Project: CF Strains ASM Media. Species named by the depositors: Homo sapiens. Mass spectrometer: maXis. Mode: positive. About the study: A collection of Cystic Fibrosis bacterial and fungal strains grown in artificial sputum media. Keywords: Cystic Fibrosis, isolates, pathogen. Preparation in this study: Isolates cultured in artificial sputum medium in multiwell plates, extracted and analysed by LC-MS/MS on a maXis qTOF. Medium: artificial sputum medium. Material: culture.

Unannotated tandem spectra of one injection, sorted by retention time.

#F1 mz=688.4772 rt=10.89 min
688.4755 -- 1000
576.3505 -- 678
549.4926 -- 237
685.5334 -- 208
577.3510 -- 188
685.4521 -- 182
255.1226 -- 152
87.0489 -- 146
686.4586 -- 144
239.2397 -- 138
183.0693 -- 134
228.1421 -- 134
670.5189 -- 134
264.2711 -- 132
358.2525 -- 132
121.1048 -- 130
133.0865 -- 128
343.2944 -- 128
293.1567 -- 121
578.3847 -- 119
280.2694 -- 117
311.2974 -- 117
594.3290 -- 115
564.5166 -- 111
560.5186 -- 109
633.5325 -- 109
550.4898 -- 107
650.3359 -- 105

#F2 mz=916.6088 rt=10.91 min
916.6116 -- 1000
914.5931 -- 186
420.2034 -- 133
189.0779 -- 125
261.1875 -- 117
592.3967 -- 102
343.2168 -- 101
913.6573 -- 99
321.8223 -- 96
591.3907 -- 96
259.1803 -- 93
380.1930 -- 88
749.5377 -- 86
131.0305 -- 85
293.1429 -- 85
311.1100 -- 85
762.5460 -- 85
231.1332 -- 83
860.5361 -- 83
289.2014 -- 82
454.2838 -- 82
489.2898 -- 82
537.5060 -- 82
316.1879 -- 78
383.2541 -- 78
294.1478 -- 77
913.2708 -- 77
247.1184 -- 75

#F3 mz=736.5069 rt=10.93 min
184.0756 -- 1000
736.5069 -- 840
733.4896 -- 777
734.5121 -- 732
239.0933 -- 487
195.1026 -- 302
237.0796 -- 235
675.4880 -- 197
732.5450 -- 148
293.1653 -- 139
211.0943 -- 138
562.3687 -- 138
279.0824 -- 131
623.3787 -- 131
676.4933 -- 130
193.0893 -- 123
293.0690 -- 115
391.2661 -- 114
622.3736 -- 112
257.1060 -- 109
362.1582 -- 109
734.3594 -- 109
319.1679 -- 105
679.4536 -- 104
170.1253 -- 100
553.3958 -- 100
185.0804 -- 98
175.0715 -- 96

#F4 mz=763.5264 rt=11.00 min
184.0749 -- 1000
763.5295 -- 658
761.5217 -- 524
760.5682 -- 258
539.3332 -- 231
141.1040 -- 193
306.1668 -- 185
436.3233 -- 174
478.3160 -- 174
761.2245 -- 174
421.2421 -- 171
418.2610 -- 169
477.3383 -- 169
162.1064 -- 166
264.1841 -- 160
343.2025 -- 158
650.4708 -- 158
759.5894 -- 158
625.1772 -- 155
661.5212 -- 155
157.1064 -- 152
345.2198 -- 152
185.0763 -- 149
310.1623 -- 149
529.1472 -- 149
703.5125 -- 149
117.0938 -- 147
371.2310 -- 147

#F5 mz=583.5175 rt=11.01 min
583.5177 -- 1000
282.2848 -- 177
140.1517 -- 144
580.5599 -- 144
325.3269 -- 140
556.2773 -- 140
226.1589 -- 138
84.0812 -- 135
125.9899 -- 129
109.1061 -- 124
469.5659 -- 122
361.1254 -- 114
569.0032 -- 111
233.1961 -- 109
307.3052 -- 109
413.1745 -- 107
494.0065 -- 107
115.0827 -- 105
242.1367 -- 105
283.2760 -- 105
264.2681 -- 103
239.0639 -- 100
274.1732 -- 100
298.3118 -- 100
340.3214 -- 98
327.3460 -- 96
353.2175 -- 96
581.4368 -- 96

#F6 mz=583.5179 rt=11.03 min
583.5167 -- 1000
299.3095 -- 75
111.1169 -- 71
175.1342 -- 70
124.1137 -- 68
242.1410 -- 67
547.7258 -- 66
312.3295 -- 65
255.2370 -- 64
564.5546 -- 64
207.1078 -- 63
282.2842 -- 63
467.3543 -- 63
281.3044 -- 62
282.3099 -- 62
341.1946 -- 62
414.8327 -- 58
504.8277 -- 58
581.5804 -- 58
133.1072 -- 57
241.1707 -- 57
339.3040 -- 57
559.8648 -- 57
581.9112 -- 57
285.2500 -- 55
313.1943 -- 55
354.3765 -- 55
413.2875 -- 54

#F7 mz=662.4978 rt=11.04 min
662.4987 -- 1000
550.3729 -- 348
438.2462 -- 115
532.3580 -- 79
337.1606 -- 76
551.3771 -- 73
659.5983 -- 71
420.3098 -- 63
265.2711 -- 60
592.4077 -- 60
326.1129 -- 59
377.2661 -- 58
282.2798 -- 57
551.4359 -- 57
278.2948 -- 55
438.1236 -- 55
227.0419 -- 55
239.1502 -- 55
551.4874 -- 55
276.1652 -- 54
497.8097 -- 54
175.0792 -- 53
308.1820 -- 53
312.3546 -- 53
471.3169 -- 53
153.0543 -- 52
278.2602 -- 52
605.4452 -- 51

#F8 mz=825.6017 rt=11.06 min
825.5979 -- 1000
334.1685 -- 474
823.5629 -- 355
332.1510 -- 343
283.1198 -- 304
486.3616 -- 295
768.5403 -- 285
821.5318 -- 281
352.1755 -- 278
477.3188 -- 260
822.5410 -- 250
260.1661 -- 191
343.1463 -- 175
444.2781 -- 173
304.1566 -- 163
573.3889 -- 147
487.3674 -- 145
288.1606 -- 143
353.1798 -- 143
350.1658 -- 142
281.1392 -- 131
316.2021 -- 124
197.1384 -- 121
295.1168 -- 117
658.4308 -- 115
288.2003 -- 114
718.4449 -- 114
395.1963 -- 112

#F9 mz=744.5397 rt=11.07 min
744.5402 -- 1000
742.5216 -- 198
308.1490 -- 107
632.4152 -- 94
234.1466 -- 61
520.2953 -- 60
157.1216 -- 54
606.5661 -- 51
700.4306 -- 48
390.1584 -- 46
576.4253 -- 46
521.2942 -- 44
87.0417 -- 43
225.0665 -- 43
308.2020 -- 43
232.1443 -- 40
291.1493 -- 40
205.1248 -- 40
332.1500 -- 40
357.1855 -- 40
105.0541 -- 39
290.1462 -- 39
633.4218 -- 39
699.4106 -- 38
203.0773 -- 37
253.1104 -- 37
283.2632 -- 37
318.2039 -- 37

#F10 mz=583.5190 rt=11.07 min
583.5195 -- 1000
282.2762 -- 223
368.3199 -- 115
163.9798 -- 108
439.2188 -- 91
476.3538 -- 89
135.1241 -- 85
281.2893 -- 80
248.0762 -- 79
443.0641 -- 79
219.2123 -- 73
581.4761 -- 73
157.1241 -- 71
327.3456 -- 71
117.1005 -- 70
183.1020 -- 68
581.1071 -- 68
221.1472 -- 67
462.8753 -- 67
497.2823 -- 66
581.5145 -- 66
479.2346 -- 63
513.3459 -- 62
399.2693 -- 61
563.3661 -- 61
295.3465 -- 59
516.3589 -- 59
508.2423 -- 58

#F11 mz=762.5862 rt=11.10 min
184.0759 -- 1000
762.5837 -- 560
157.1263 -- 244
760.5611 -- 182
336.2327 -- 124
650.5604 -- 116
283.2759 -- 112
408.1953 -- 112
493.3792 -- 111
128.0352 -- 109
141.1016 -- 106
626.9228 -- 106
186.1185 -- 104
197.0823 -- 104
318.2203 -- 103
239.0853 -- 99
117.0956 -- 98
650.4564 -- 98
166.9713 -- 94
492.3510 -- 93
601.5377 -- 93
112.9601 -- 91
313.0853 -- 91
56.8940 -- 90
217.1154 -- 90
256.1588 -- 90
494.3439 -- 90
324.3415 -- 88

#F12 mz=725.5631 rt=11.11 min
294.1355 -- 1000
295.1369 -- 375
312.1548 -- 262
266.1430 -- 207
621.3608 -- 205
666.4793 -- 171
723.4877 -- 169
391.2836 -- 163
594.3776 -- 162
685.4321 -- 150
677.4313 -- 145
250.1419 -- 139
264.2744 -- 139
670.1228 -- 137
177.1286 -- 133
276.1216 -- 129
296.1390 -- 129
237.0787 -- 127
554.4033 -- 124
151.1615 -- 122
215.0845 -- 120
230.1184 -- 120
291.1437 -- 120
417.2126 -- 120
678.4228 -- 120
303.1827 -- 118
368.2162 -- 118
203.1299 -- 116

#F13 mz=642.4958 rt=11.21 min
211.0634 -- 1000
213.0780 -- 809
535.3184 -- 177
229.0753 -- 159
391.2892 -- 146
212.0651 -- 138
123.0820 -- 110
255.2376 -- 105
195.0564 -- 103
98.9852 -- 100
149.0603 -- 100
165.0645 -- 100
639.7709 -- 100
640.4090 -- 100
163.1105 -- 96
532.9687 -- 96
142.0836 -- 91
167.0749 -- 91
182.1618 -- 91
231.0928 -- 90
399.3131 -- 90
151.0787 -- 87
503.4498 -- 87
133.0800 -- 85
229.1105 -- 85
121.0614 -- 84
177.1204 -- 84
179.0762 -- 82

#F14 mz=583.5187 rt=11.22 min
583.5233 -- 1000
336.3294 -- 276
581.2742 -- 172
211.0923 -- 163
364.9060 -- 152
325.3204 -- 145
299.3021 -- 143
283.2733 -- 140
314.3430 -- 138
308.3033 -- 136
153.1553 -- 131
414.3277 -- 129
246.9754 -- 126
569.1419 -- 124
315.0482 -- 122
135.1218 -- 120
326.2604 -- 120
384.3067 -- 120
351.2968 -- 115
580.5598 -- 110
323.3300 -- 103
336.3622 -- 101
374.2339 -- 99
213.1101 -- 97
255.2916 -- 97
409.2170 -- 97
580.3792 -- 94
329.1753 -- 92

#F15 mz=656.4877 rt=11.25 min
656.4864 -- 1000
544.3589 -- 534
477.3219 -- 413
545.3591 -- 231
175.0789 -- 200
208.1284 -- 193
225.0720 -- 193
432.2373 -- 193
265.1251 -- 170
197.0795 -- 158
239.0915 -- 156
264.2648 -- 156
223.1021 -- 151
192.1353 -- 149
283.1221 -- 149
314.1978 -- 149
362.3200 -- 149
380.3159 -- 147
151.0735 -- 140
270.0807 -- 140
264.1226 -- 138
281.1288 -- 138
162.1468 -- 135
293.1636 -- 135
250.0742 -- 133
316.2165 -- 133
320.2128 -- 133
424.3034 -- 133

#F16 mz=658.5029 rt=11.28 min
656.4820 -- 1000
658.5049 -- 411
190.1216 -- 306
549.3353 -- 233
544.3610 -- 178
434.2539 -- 154
226.0842 -- 152
478.3160 -- 134
51.0316 -- 127
181.0819 -- 119
251.2009 -- 119
243.0917 -- 117
288.2358 -- 116
476.3401 -- 116
197.0852 -- 110
125.1324 -- 108
107.0931 -- 106
283.9892 -- 106
162.1292 -- 105
417.2453 -- 105
551.3422 -- 105
223.2269 -- 103
293.0991 -- 101
383.3636 -- 101
656.6732 -- 101
255.1260 -- 97
321.2382 -- 97
432.2455 -- 97

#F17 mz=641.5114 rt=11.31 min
211.0621 -- 1000
225.0776 -- 291
193.0555 -- 203
116.0657 -- 194
303.2139 -- 179
197.0823 -- 172
249.1225 -- 160
303.2485 -- 160
327.1723 -- 160
194.0661 -- 157
341.2057 -- 157
165.0580 -- 150
211.2478 -- 150
195.0687 -- 148
213.0788 -- 148
527.3848 -- 148
323.1934 -- 145
297.1113 -- 140
326.2166 -- 138
577.4125 -- 136
586.0328 -- 133
638.5168 -- 131
151.0417 -- 128
363.1794 -- 128
617.3981 -- 128
186.7726 -- 126
453.3187 -- 126
336.3214 -- 123

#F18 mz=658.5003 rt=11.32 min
658.5010 -- 1000
656.4846 -- 861
544.3593 -- 386
546.3735 -- 269
225.0766 -- 150
549.3436 -- 124
547.3768 -- 123
432.2369 -- 80
545.3634 -- 74
207.0642 -- 69
179.0729 -- 61
195.0642 -- 55
226.0818 -- 52
434.2467 -- 51
433.2428 -- 45
477.3168 -- 44
417.3080 -- 41
435.2656 -- 40
298.2121 -- 36
550.3444 -- 36

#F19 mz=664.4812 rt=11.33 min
661.4695 -- 1000
662.4688 -- 744
225.0792 -- 432
664.4830 -- 312
549.3357 -- 290
551.3419 -- 272
437.2095 -- 175
550.3440 -- 155
547.4420 -- 144
283.2625 -- 142
153.9703 -- 134
179.0704 -- 126
207.0721 -- 117
319.9779 -- 117
378.1927 -- 117
399.3121 -- 117
662.6214 -- 116
139.0782 -- 114
601.4459 -- 114
226.0831 -- 113
662.5540 -- 109
111.1043 -- 108
191.1363 -- 104
244.0936 -- 103
662.6650 -- 103
234.1227 -- 101
662.1192 -- 101
88.0477 -- 99

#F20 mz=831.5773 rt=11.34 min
828.5695 -- 1000
829.5788 -- 947
295.1224 -- 744
771.5444 -- 473
334.1629 -- 459
768.5404 -- 415
260.1639 -- 377
508.3353 -- 377
418.1835 -- 324
774.5710 -- 324
268.0883 -- 314
307.1971 -- 304
277.1070 -- 299
171.0699 -- 295
396.2317 -- 295
231.1001 -- 290
256.0983 -- 290
477.3034 -- 280
99.0819 -- 271
601.4985 -- 271
269.1276 -- 266
335.1756 -- 266
337.1319 -- 266
829.6794 -- 261
306.1736 -- 256
332.1674 -- 256
587.4290 -- 256
721.4044 -- 251

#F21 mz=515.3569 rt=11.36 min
515.3564 -- 1000
409.7923 -- 151
265.2714 -- 142
283.2767 -- 142
202.1210 -- 140
395.1612 -- 140
185.8940 -- 135
279.8544 -- 132
289.2531 -- 128
257.2582 -- 125
316.1465 -- 123
382.2909 -- 121
212.1073 -- 118
351.0734 -- 118
150.1103 -- 116
209.1790 -- 116
318.8029 -- 106
342.3090 -- 106
363.7905 -- 106
263.2356 -- 104
496.1041 -- 104
415.8037 -- 102
258.1997 -- 97
282.3006 -- 97
513.5057 -- 92
459.3582 -- 90
469.3171 -- 90
280.2536 -- 85

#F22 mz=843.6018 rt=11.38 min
843.6026 -- 1000
762.6069 -- 193
785.6038 -- 162
783.5853 -- 144
839.6062 -- 135
784.5786 -- 128
641.5121 -- 124
346.1684 -- 122
753.4627 -- 117
229.1418 -- 100
782.5656 -- 98
147.1005 -- 97
97.0721 -- 89
205.1047 -- 89
785.5538 -- 88
226.0814 -- 87
377.3085 -- 87
233.1781 -- 84
117.0918 -- 82
658.5037 -- 82
87.0470 -- 79
98.9218 -- 78
554.3666 -- 75
776.3657 -- 75
422.2059 -- 74
840.6016 -- 74
840.6644 -- 74
535.3433 -- 73

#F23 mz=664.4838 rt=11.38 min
661.4677 -- 1000
662.4678 -- 988
601.4436 -- 370
225.0789 -- 369
664.4857 -- 321
549.3432 -- 278
660.5038 -- 161
227.0933 -- 156
297.2042 -- 149
489.3145 -- 142
550.3429 -- 126
603.4590 -- 123
491.3484 -- 120
551.3527 -- 108
226.0799 -- 99
264.2701 -- 99
602.4438 -- 89
377.1961 -- 85
492.3318 -- 77
228.0914 -- 75
207.0670 -- 73
153.0929 -- 69
627.3540 -- 63
661.6733 -- 60
138.0675 -- 58
601.5579 -- 58
519.8742 -- 57
163.0758 -- 56

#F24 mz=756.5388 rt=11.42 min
756.5416 -- 1000
320.1505 -- 440
184.0785 -- 419
753.5883 -- 368
203.1326 -- 281
754.5617 -- 276
615.4881 -- 257
697.5217 -- 241
641.5093 -- 216
696.5212 -- 214
118.0877 -- 205
339.1639 -- 203
124.1050 -- 195
264.1262 -- 195
177.1182 -- 189
87.0480 -- 176
147.9890 -- 170
318.9906 -- 170
281.1491 -- 168
355.1407 -- 168
262.1077 -- 165
321.1552 -- 165
411.9515 -- 165
456.8304 -- 165
146.9824 -- 162
617.7743 -- 162
642.5194 -- 157
573.4982 -- 154

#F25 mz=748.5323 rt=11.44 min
748.5308 -- 1000
745.5389 -- 319
688.5143 -- 311
666.5267 -- 292
251.0934 -- 242
667.5292 -- 207
744.5358 -- 182
689.5121 -- 157
746.5515 -- 97
554.3998 -- 96
320.1542 -- 93
635.3760 -- 89
536.3903 -- 84
702.4012 -- 78
234.1642 -- 76
253.1077 -- 76
157.1238 -- 68
392.2865 -- 68
211.0580 -- 65
576.3914 -- 65
619.3669 -- 64
252.0940 -- 62
605.5519 -- 61
615.5005 -- 61
616.4845 -- 59
690.5078 -- 58
577.4726 -- 56
307.3190 -- 55

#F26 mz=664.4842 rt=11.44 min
661.4634 -- 1000
662.4714 -- 952
664.4836 -- 851
225.0761 -- 525
227.0939 -- 277
601.4432 -- 277
549.3433 -- 236
550.3449 -- 235
551.3552 -- 210
179.0738 -- 207
602.4446 -- 201
207.0686 -- 178
603.4567 -- 168
439.2252 -- 151
662.7065 -- 128
660.5168 -- 122
318.3159 -- 113
257.2639 -- 110
145.1012 -- 108
87.0489 -- 105
552.3605 -- 105
604.4671 -- 104
423.3661 -- 102
394.2793 -- 101
490.3138 -- 101
662.3084 -- 101
548.3669 -- 98
202.1120 -- 95

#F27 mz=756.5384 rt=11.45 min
756.5348 -- 1000
184.0736 -- 270
320.1482 -- 215
753.5698 -- 196
647.3859 -- 127
264.1241 -- 126
249.1068 -- 122
251.1944 -- 111
754.5770 -- 110
166.0862 -- 108
574.4546 -- 108
115.0741 -- 104
228.1451 -- 102
303.1376 -- 102
582.4099 -- 102
233.1747 -- 100
341.3010 -- 96
97.1032 -- 93
196.1401 -- 93
229.1447 -- 91
293.0667 -- 91
527.3376 -- 89
642.5134 -- 89
157.1188 -- 86
525.4859 -- 86
588.4218 -- 86
633.8300 -- 86
394.2201 -- 85

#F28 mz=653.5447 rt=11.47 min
264.1272 -- 1000
192.1370 -- 249
225.0778 -- 222
220.1016 -- 191
265.1276 -- 180
262.1092 -- 156
544.3636 -- 149
218.1212 -- 134
546.3818 -- 124
190.1251 -- 119
282.1365 -- 112
236.1275 -- 97
192.1766 -- 95
283.1443 -- 93
588.5427 -- 82
239.2544 -- 77
150.0918 -- 71
432.2326 -- 71
189.0944 -- 70
497.4188 -- 65
545.3570 -- 65
173.0935 -- 63
317.2105 -- 63
264.1667 -- 61
193.1424 -- 60
482.3851 -- 60
594.3099 -- 60
196.8843 -- 59

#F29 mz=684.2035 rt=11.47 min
429.0865 -- 1000
239.0964 -- 744
355.0704 -- 492
430.0918 -- 469
431.0921 -- 414
684.2010 -- 396
241.1028 -- 292
356.0695 -- 228
360.0282 -- 228
361.0304 -- 223
214.0858 -- 206
225.0444 -- 195
647.3706 -- 193
303.2243 -- 183
495.2178 -- 183
87.0452 -- 175
264.1217 -- 175
615.5095 -- 170
157.1238 -- 167
186.1348 -- 165
233.1687 -- 165
299.0612 -- 165
145.8805 -- 155
284.0460 -- 145
133.0875 -- 142
378.2663 -- 142
681.5679 -- 142
115.0742 -- 140

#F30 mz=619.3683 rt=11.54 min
619.3668 -- 1000
540.0073 -- 545
264.2665 -- 391
616.5733 -- 376
607.3994 -- 267
496.0159 -- 226
283.2668 -- 218
617.5019 -- 218
617.5804 -- 218
234.0080 -- 214
260.1712 -- 214
331.9584 -- 214
123.9946 -- 211
208.9837 -- 203
491.3166 -- 203
326.9505 -- 195
559.0579 -- 195
117.0963 -- 192
602.0516 -- 192
382.6993 -- 188
435.2498 -- 184
351.9532 -- 177
461.3642 -- 177
602.5834 -- 177
616.8766 -- 177
266.1951 -- 173
352.9533 -- 173
387.0475 -- 173
